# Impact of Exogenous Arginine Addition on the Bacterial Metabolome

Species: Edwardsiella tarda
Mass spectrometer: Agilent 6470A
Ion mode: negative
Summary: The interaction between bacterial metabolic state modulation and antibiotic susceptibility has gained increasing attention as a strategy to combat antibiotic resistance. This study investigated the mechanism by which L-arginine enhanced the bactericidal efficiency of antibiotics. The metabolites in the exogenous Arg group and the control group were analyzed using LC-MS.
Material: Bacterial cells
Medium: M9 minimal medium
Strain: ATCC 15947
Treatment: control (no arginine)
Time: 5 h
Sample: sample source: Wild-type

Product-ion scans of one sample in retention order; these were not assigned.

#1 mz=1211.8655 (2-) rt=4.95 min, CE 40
strong (>30%): 1211.8821 1091.2941 1161.3578 1161.8513 383.1194 991.2758 181.0108
medium (5-30%): 221.0659 387.0902 1193.3257 405.1005 243.0481 545.1718 1162.3430 225.0372 1051.3308 1092.2966 829.2231 1051.8257 707.2258 265.0326 1152.3442

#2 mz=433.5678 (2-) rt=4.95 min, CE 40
strong (>30%): 111.0187 78.9578
medium (5-30%): 303.4519 211.0005 433.5688 96.9682 694.6801 562.1273
weak (<5%): 271.0103 127.6754

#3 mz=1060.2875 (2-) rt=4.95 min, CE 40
strong (>30%): 1060.2834 950.2780
medium (5-30%): 950.7757 1051.2781 869.2488 1051.7817 1010.2685 1000.2846 383.1193 900.2686 869.7487 1010.7687 1000.7784 242.0424 182.0213 243.0488 951.2745 221.0663 1001.2714 181.0110 1042.2721 545.1727

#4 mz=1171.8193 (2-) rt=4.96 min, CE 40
strong (>30%): 1121.8114 1122.3046 1163.3090 1071.7986 1162.8202 1122.7997 383.1199 1072.2977 1062.7928 182.0215 1112.8086
medium (5-30%): 961.7729 1113.3092 1061.7815 221.0663 1062.3040 242.0442 268.0597 348.0469 1112.3059 1111.8040 1063.3013

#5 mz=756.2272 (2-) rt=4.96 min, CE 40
strong (>30%): 646.1963 565.1691 756.2267 596.1876 383.1187 646.6972
medium (5-30%): 221.0659 544.1636 545.1716 113.0231 565.6710 535.1577 707.2258 161.0445 869.2780 696.2059 616.1846 747.2230 515.1597 484.1436 596.6890 179.0552

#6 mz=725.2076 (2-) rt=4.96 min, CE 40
strong (>30%): 565.1690 383.1189 675.1989 484.1425 545.1710 221.0659
medium (5-30%): 463.1376 565.6712 113.0231 707.2245 515.1611 725.2083 101.0232 675.7026 666.1918 161.0444 615.1773 535.1584 544.1620 454.1328 179.0549 484.6443

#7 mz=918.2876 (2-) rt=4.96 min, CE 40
strong (>30%): 867.7386 808.2495 868.2405 817.7309 383.1187 140.0105 727.2225 221.0658 808.7476 545.1716 818.2322 758.2401 767.7228
medium (5-30%): 161.0444 707.2254 868.7405 909.2572 182.0213 727.7237 768.2229 668.1794 858.7407

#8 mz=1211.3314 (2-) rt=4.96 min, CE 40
strong (>30%): 1161.3538 1091.2927 1161.8442 383.1191 991.2777 181.0108 387.0901 221.0658 405.1001 1193.3259 1160.8429 545.1727 243.0484
medium (5-30%): 225.0376 1152.3402 1051.3289 829.2317 265.0331 1051.8253 1202.3530 567.1554 195.0271

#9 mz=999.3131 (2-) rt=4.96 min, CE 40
strong (>30%): 948.7661 949.2651 898.7567 140.0106 899.2585 889.2763 383.1190 949.7639 221.0660 889.7710
medium (5-30%): 808.2500 848.7484 939.7630 545.1717 182.0213 990.2736 989.7666 707.2258 161.0445 899.7581 940.2669 242.0432

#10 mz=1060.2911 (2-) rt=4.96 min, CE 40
strong (>30%): 1060.2864 950.2748 950.7722
medium (5-30%): 1051.2747 869.2517 1000.2817 1010.2699 1051.7810 900.2673 869.7487 383.1176 1000.7883 221.0662 1010.7695 242.0437 243.0477 225.0374 951.2661 181.0115 182.0214 1001.2694 387.0868

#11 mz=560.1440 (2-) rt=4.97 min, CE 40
strong (>30%): 560.1447 78.9578 158.9241
medium (5-30%): 111.0188 402.9955 272.9581 384.9877 96.9683 717.2929 128.0338 323.0283 88.0393 303.4375 551.1430 303.4716 390.4480 830.3914 176.9346 138.2150 509.1235
weak (<5%): 558.4841 341.0505

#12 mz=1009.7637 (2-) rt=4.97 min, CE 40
strong (>30%): 959.7560 1009.7604 140.0107 960.2559 909.7411
medium (5-30%): 849.7271 182.0214 910.2445 268.0590 950.7507 950.2631 899.7390 799.7142 383.1183 242.0422 850.2341 900.2601 949.7391 221.0659 348.0455 1000.7579 900.7475

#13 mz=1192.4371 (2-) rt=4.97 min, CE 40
strong (>30%): 1192.4202
medium (5-30%): 214.0714
weak (<5%): 216.0507 300.0720 198.0399 1183.4335 1183.9277 1092.9128 186.0762 258.0616 1093.4136 318.0822 215.0745 1098.8909 298.0944 298.2195 1184.4314 1099.3910 999.3673 1155.4420 1093.9071 1171.4363

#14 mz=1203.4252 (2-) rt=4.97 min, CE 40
strong (>30%): 1203.4121
medium (5-30%): 214.0712 280.0433
weak (<5%): 688.2178 1194.4269 1109.8835 1194.9155 221.0059 1110.3802 646.2082 177.0159 216.0506 887.2676 186.0762 300.0721 198.0396 1195.4039 449.1769 689.2192 670.2088 300.8402 298.0538

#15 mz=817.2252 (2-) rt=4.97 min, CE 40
strong (>30%): 707.1963 626.1691 707.6962
medium (5-30%): 657.1860 757.2014 181.0106 817.2198 626.6688 243.0486 113.0231 387.0906 153.0158 383.1190 657.6881 225.0367 139.0003 757.7051 221.0668 808.2213 708.1962 117.0178 405.1015

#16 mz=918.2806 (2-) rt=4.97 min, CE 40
strong (>30%): 867.7383 808.2499 868.2401 817.7304 140.0106 818.2301 727.2227 383.1190 808.7442 221.0660 767.7217 868.7408 545.1722
medium (5-30%): 182.0213 909.2549 758.2411 161.0443 707.2251 858.7416 668.1818 242.0428 768.2253

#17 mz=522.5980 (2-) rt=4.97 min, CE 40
strong (>30%): 128.0342
medium (5-30%): 146.0447 102.0547 505.1569 136.0392 275.0883 239.0667 257.0777
weak (<5%): 247.0716 394.1250 127.0503 213.0873 82.0285 195.0768 78.9578 376.1152 84.0443 100.0029 144.0290 169.0968 118.0495 134.0460

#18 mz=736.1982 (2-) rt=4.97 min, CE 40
strong (>30%): 626.1688 545.1416 626.6708
medium (5-30%): 576.1599 181.0108 113.0233 545.6440 243.0485 405.1006 676.1784 736.1893 225.0374 139.0001 153.0158 383.1201 387.0904 117.0180 221.0653 576.6655 567.1539 727.1981 627.1746

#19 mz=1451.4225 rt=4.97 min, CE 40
strong (>30%): 383.1190 1451.4163 221.0660 1351.4093 113.0230 545.1727 161.0444 101.0231
medium (5-30%): 1251.3907 179.0549 131.0335 143.0339 707.2264 1352.4014 263.0760 527.1607 125.0228 365.1080 119.0333 1231.3641 1031.3333 1333.3900

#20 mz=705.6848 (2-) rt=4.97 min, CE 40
strong (>30%): 655.6758 605.6688 140.0109 99.0074 705.6869 495.6394 242.0421 182.0209 656.1775
medium (5-30%): 668.1865 128.0335 383.1198 606.1723 474.6359 113.0229 101.0232 506.1308 992.2866 646.6754 224.8640 224.8424 228.5661

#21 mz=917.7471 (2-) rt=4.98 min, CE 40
strong (>30%): 867.7383 917.7470 817.7313 140.0105 868.2401 808.2500 767.7224
medium (5-30%): 383.1190 818.2314 221.0658 182.0215 908.7399 727.2221 808.7416 217.6098 545.1708 830.2352 858.7365 242.0430 161.0447 909.2705 657.6924

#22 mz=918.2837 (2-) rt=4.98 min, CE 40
strong (>30%): 867.7385 868.2397 817.7307 140.0106 808.2499 383.1192 818.2305 221.0659 767.7220
medium (5-30%): 727.2232 808.7434 182.0213 868.7414 545.1706 768.2230 161.0445 909.2526 242.0429 707.2235 668.1789 858.7372 830.2340

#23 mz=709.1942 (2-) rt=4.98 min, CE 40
strong (>30%): 626.1695 626.6708 128.0339 576.1610 545.1395 99.0073
medium (5-30%): 181.0112 146.0449 113.0233 243.0490 619.2379 621.2512 101.0228 693.9845 545.6469 117.0181 153.0156 576.6566 139.0008 405.0993 195.0270 225.0376

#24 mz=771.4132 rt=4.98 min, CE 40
strong (>30%): 771.4135 96.0076 109.0158 99.0071 753.4008 71.0125
medium (5-30%): 89.0220 629.1255 366.1892 497.1599 113.0225 276.8538 537.0874 700.5988

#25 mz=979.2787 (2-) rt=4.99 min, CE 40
strong (>30%): 979.2643 869.2487 869.7480 140.0107 788.2237 970.2542
medium (5-30%): 788.7233 383.1190 929.2449 970.7504 819.2341 919.2592 221.0664 870.2529 181.0104 242.0434 243.0482 919.7532 929.7437 920.2376 387.0901 819.7316

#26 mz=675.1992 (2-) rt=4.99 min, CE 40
strong (>30%): 565.1691 99.0075 484.1422 383.1191 515.1616 565.6703 675.1973 113.0230
medium (5-30%): 221.0659 545.1711 463.1375 101.0231 707.2247 161.0444 535.1591 454.1346 484.6446 179.0553 615.1813 544.1632 119.0338 515.6573

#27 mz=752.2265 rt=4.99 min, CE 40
strong (>30%): 168.0268 752.2266 128.0341 297.0699
medium (5-30%): 433.1239 217.8916 217.9185 322.0904 253.0795 623.1816 146.0443 150.0159 100.0386 362.1219 451.1341 235.0679 406.1105 102.0546
weak (<5%): 278.1012 279.0601 149.0456 684.2246

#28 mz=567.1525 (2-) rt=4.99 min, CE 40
strong (>30%): 567.1509 78.9578
medium (5-30%): 158.9242 402.9940 111.0186 96.9684 731.3109 128.0341 272.9571 546.2409 384.9834 323.0282 385.1722
weak (<5%): 176.9342 305.0173 403.1828 301.0397 127.0498 88.0389 150.0156 547.2419 181.0968

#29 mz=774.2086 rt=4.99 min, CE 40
strong (>30%): 218.0699 774.2052 218.0429 128.0337 433.1256
medium (5-30%): 718.4139 97.0607 467.8527 61.9109 112.0610

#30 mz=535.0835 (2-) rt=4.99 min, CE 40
strong (>30%): 78.9578 218.7173
medium (5-30%): 134.0461 535.0876 128.0342 158.9242 408.0125 99.0077 96.9684 705.8865 291.5987 221.0672 112.8703 75.7031 141.0188 160.4988 221.0935 108.5529
weak (<5%): 117.9209

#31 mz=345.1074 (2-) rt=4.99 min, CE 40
strong (>30%): 128.0343 309.1165 224.8517 146.0444 219.6371 219.6806 255.9879 529.2708 362.8931
medium (5-30%): 79.7436 79.2458 66.0262 143.8122 135.8901 133.8604

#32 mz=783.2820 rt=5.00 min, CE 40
strong (>30%): 695.0261 231.0797 560.4229 659.1722 496.6064

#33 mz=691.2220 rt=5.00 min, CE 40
strong (>30%): 218.1097 128.0339 218.1365
medium (5-30%): 619.2432 369.7158 453.3089 414.0483 431.4434 78.9583 101.8963

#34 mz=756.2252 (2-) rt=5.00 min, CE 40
strong (>30%): 646.1965 756.2249 565.1682 383.1187 646.6971 596.1876
medium (5-30%): 221.0661 545.1721 113.0230 544.1636 707.2231 565.6712 161.0442 747.2142 696.2008 535.1586 616.1830 179.0552 484.1428 625.1875 869.2736 596.6916

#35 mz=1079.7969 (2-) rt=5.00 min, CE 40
strong (>30%): 1029.7904 1079.7981 1030.2932 979.7817 980.2820
medium (5-30%): 383.1181 929.7678 221.0663 1071.3008 1070.7970 1020.7814 182.0211 545.1731 1030.7991 161.0443 242.0427 970.7941 930.2721 668.1839 830.2304 1021.2843 970.3002

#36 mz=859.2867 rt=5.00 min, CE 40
strong (>30%): 128.0340
medium (5-30%): 859.2956 146.0443 698.1378 358.3961 204.0526 239.0639 127.0499 173.0741 429.3741
weak (<5%): 74.0870

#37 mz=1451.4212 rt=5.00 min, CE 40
strong (>30%): 383.1186 221.0660 1451.4236 1351.4060 219.2287 113.0231 101.0233 545.1714
medium (5-30%): 161.0449 1251.3932 131.0336 179.0552 143.0336 1231.3562 263.0765 1333.4034 119.0335 707.2303 869.2766 1352.4060 527.1642
weak (<5%): 537.4739

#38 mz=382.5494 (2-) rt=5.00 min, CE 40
strong (>30%): 78.9578 134.0459
medium (5-30%): 303.4367 694.7437 382.5530 378.3496 211.0014 268.0020 303.4685 196.4255 354.3483 220.3076 686.1335 356.0374 63.9000 211.7358 243.2130 135.9322

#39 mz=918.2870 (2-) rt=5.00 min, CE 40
strong (>30%): 868.2400 808.2518 818.2305 140.0105 868.7418 383.1181 221.0659 808.7490 768.2242
medium (5-30%): 545.1728 727.2259 818.7277 859.2482 809.2407 161.0447 182.0212 758.2458 869.2663 727.7271 909.2625 758.7482 242.0436

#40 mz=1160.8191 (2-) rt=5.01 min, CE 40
strong (>30%): 1110.8169 1160.8324 1111.3212 1060.8090 1061.3097 383.1172 1152.3229 221.0655 1151.8119
medium (5-30%): 1102.3203 182.0216 1010.8095 1101.8212 1152.8363 1061.8250 1111.8263 1162.3345 161.0448 303.4623 696.4061 1011.3073 1051.8075

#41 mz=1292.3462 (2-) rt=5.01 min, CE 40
strong (>30%): 1292.3324 1241.8516 1242.3641 1213.4396 303.4468 383.1186 1191.8538 1242.8815 1192.3478 1283.3683
medium (5-30%): 1213.9482 1233.3552 1282.8383 221.0649 182.0223 2298.4578 1283.8723 506.5266 1031.3452 1759.0516 377.2976 414.7159

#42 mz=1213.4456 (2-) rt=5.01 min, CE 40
strong (>30%): 214.0713
medium (5-30%): 216.0505 300.0718 198.0399 1204.9342 1204.4409 1114.4158 1113.9189 258.0615 215.0745 186.0762 303.4710 318.0825 1119.9015 1120.3910 1176.4484 303.3458 1176.9379
weak (<5%): 1205.4265 256.0821 1020.3727 234.0609

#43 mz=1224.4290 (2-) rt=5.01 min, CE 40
strong (>30%): 214.0713 280.0433 688.2175
medium (5-30%): 221.0060 216.0505 1131.3855 1130.8927 1215.9253 887.2672 1215.4309 177.0157 449.1761 300.0717 198.0400 670.2078 689.2208 1216.4222 186.0761 1131.8807 545.1588 215.0740 306.2179

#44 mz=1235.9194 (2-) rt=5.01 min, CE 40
strong (>30%): 1235.9213
medium (5-30%): 280.0433 214.0713
weak (<5%): 688.2184 543.0839 1226.4191 1141.8829 1225.9200 1142.3790 221.0061 887.2656 1091.8578 1225.4236 670.2075 1091.3574 177.0159 1061.3395 561.0944 186.0765 216.0506 1226.9199 449.1788

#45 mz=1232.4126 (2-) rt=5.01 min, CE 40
strong (>30%): 1232.4142
medium (5-30%): 214.0712 296.0092 704.1857
weak (<5%): 903.2317 1139.3718 1138.8761 1223.9065 686.1760 1058.3333 1088.3442 252.0188 210.0082 705.1877 859.2441 216.0502 1058.8337 253.9976 644.1607 904.2322 843.2115 1139.8634

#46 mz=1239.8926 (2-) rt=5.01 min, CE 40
strong (>30%): 1239.8937
medium (5-30%): 214.0712 720.1575 225.9799 171.9690 503.0975 299.9800 1231.3926 213.9799
weak (<5%): 1146.3623 1231.8804 1146.8444 184.9534 875.2153 1230.8936 660.1332 461.0892 658.1550 531.0911 282.0054 341.0424 1241.8500

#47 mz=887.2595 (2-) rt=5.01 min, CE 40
strong (>30%): 837.2527 727.2230 887.2625 383.1191 646.1967 221.0659 837.7533 727.7245
medium (5-30%): 545.1735 828.2430 777.2267 161.0444 707.2217 646.7014 878.2597 263.0773 869.2847 677.2144 697.2134 565.1708 827.2464 625.1931

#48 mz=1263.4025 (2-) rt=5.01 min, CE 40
strong (>30%): 1263.4047
medium (5-30%): 1213.9380 1214.4312 214.0714
weak (<5%): 1214.9264 216.0504 1240.4004 1245.3894 1213.4282 1240.9072 1239.8992 1254.4064 1245.8960 208.9780 318.0832 300.0716 1254.9000 198.0407 715.1550 1223.3969 581.1334 655.1332

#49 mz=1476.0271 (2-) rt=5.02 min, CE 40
strong (>30%): 523.1670 1476.0410 1213.4435 1213.9362
medium (5-30%): 214.0711 2427.8777 2428.8806 524.1694 1214.4301 216.0505 1214.9180 257.0779 2429.8679 505.1604 300.0724 275.0891
weak (<5%): 1466.5519 303.4421 239.0685 318.0822 394.1240 1467.0400

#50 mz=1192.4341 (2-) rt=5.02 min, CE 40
strong (>30%): 1192.4402
medium (5-30%): 214.0713
weak (<5%): 216.0506 198.0400 300.0717 1183.4358 1183.9287 1092.9097 1093.4061 186.0761 215.0747 1098.8953 258.0611 1184.4235 298.2202 1155.9327 1099.3923 298.0951 318.0828 1155.4419 999.3647 1093.9033

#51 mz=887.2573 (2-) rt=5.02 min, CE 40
strong (>30%): 837.2528 727.2224 887.2599 646.1963 383.1199 837.7497 221.0656 545.1711 727.7236
medium (5-30%): 828.2439 707.2229 625.1908 161.0446 706.2206 646.6969 777.2316 179.0552 697.2130 143.0340 616.1876 131.0337 869.2796

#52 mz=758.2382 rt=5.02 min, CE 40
strong (>30%): 128.0341 758.2424 146.0447
medium (5-30%): 102.0546 697.6266 275.0874 482.1435 629.1852 414.1452 163.1239 257.0780 190.0852 613.5707 65.0640

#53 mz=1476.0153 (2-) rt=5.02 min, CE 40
strong (>30%): 523.1671 1476.0356 1213.9343
medium (5-30%): 1213.4470 214.0708 2428.8752 524.1720 2427.8799 1214.4287 216.0504 2429.8811 505.1557 1466.5387 300.0719 1214.9446
weak (<5%): 257.0772 239.0661 318.0821 275.0886 303.4419 394.1264 234.0611

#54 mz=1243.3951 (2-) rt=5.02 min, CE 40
strong (>30%): 1224.9320 1225.4249 1069.3226 1069.8254
medium (5-30%): 214.0715 1224.4493 1225.9158 1213.4342 280.0442 1212.9238 1070.3395 577.0613 296.0096 1214.4447 1213.9396 903.2408 1235.3947 1192.8547 186.0760 688.2168 887.2711 1216.4387

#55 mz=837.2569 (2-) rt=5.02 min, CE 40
strong (>30%): 727.2233 837.2480 727.7299 646.1992 383.1204 221.0669 677.2181 545.1770
medium (5-30%): 303.4346 161.0450 707.2325 778.7405 303.4723 1161.4438 422.3012 154.4818 551.4377 252.2236 169.5149

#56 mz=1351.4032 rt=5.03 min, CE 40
strong (>30%): 1351.4021 383.1188 221.0654 113.0230 1251.3938 161.0446 545.1695 101.0225
medium (5-30%): 143.0336 179.0543 342.3167 262.9715

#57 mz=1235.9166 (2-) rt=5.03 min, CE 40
strong (>30%): 1235.9232
medium (5-30%): 280.0434 214.0712
weak (<5%): 688.2178 1141.8794 543.0820 1225.9210 1142.3718 1225.4229 1226.4204 221.0059 1091.3577 887.2665 177.0159 670.2060 1091.8568 561.0941 281.0471 1142.8615 186.0759 418.0372 1061.3433

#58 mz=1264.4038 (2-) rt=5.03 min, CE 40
strong (>30%): 1264.4056
medium (5-30%): 214.0711 1214.9280 1241.3988 1240.9014
weak (<5%): 1241.9081 1246.3856 216.0507 1245.9103 1215.4325 208.9776 1255.3955 1254.8721 581.1290 198.0402 318.0822 315.9613 473.0851 1236.8856 1242.3969 1173.3856 582.1355

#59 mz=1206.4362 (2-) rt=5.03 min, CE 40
strong (>30%): 1206.4308
medium (5-30%): 214.0715 1213.4512 216.0500
weak (<5%): 198.0393 303.4641 695.4381 1214.4420 1197.9781 300.0699 695.5540 1106.9266 186.0775 303.4302 407.2669 519.5228 241.0417

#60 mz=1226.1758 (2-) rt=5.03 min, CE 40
strong (>30%): 214.0713 280.0434 688.2175 1216.9265 1131.8923 1132.3867
medium (5-30%): 689.2210 221.0059 1216.4340 216.0511 215.0746 177.0159 281.0467 198.0399 300.0719 690.2227 888.2689 449.1781 186.0759 1217.4250 306.4676 1081.8628

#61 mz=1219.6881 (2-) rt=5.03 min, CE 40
strong (>30%): 1213.9377 1213.4457 1224.9280 1224.4341 1214.4337 1225.4264 214.0715 1214.9314
medium (5-30%): 1225.9208 218.1671 1215.4293 216.0508 1226.4290 280.0433 1215.9327 300.0718 198.0399 688.2121
weak (<5%): 258.0612 2300.5137 186.0766 1131.4069

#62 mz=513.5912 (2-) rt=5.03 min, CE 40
strong (>30%): 134.0460 111.0190 78.9579
medium (5-30%): 261.0742 217.0833 303.4583 217.0480 513.5920 211.0006 96.9690 358.4049 736.3333 446.2545 137.8722 341.2953 303.4234 177.7484 91.0988

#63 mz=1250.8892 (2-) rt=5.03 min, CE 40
strong (>30%): 1250.8884
medium (5-30%): 1232.9175 720.1588 214.0717 1157.3400 1077.3048 280.0450 311.9803 503.0972 225.9800 1213.4406
weak (<5%): 171.9690 1233.4149 1157.8368 1158.3484 1078.3202 1077.8134 213.9800 696.2924 303.4346 216.0509 1241.9337
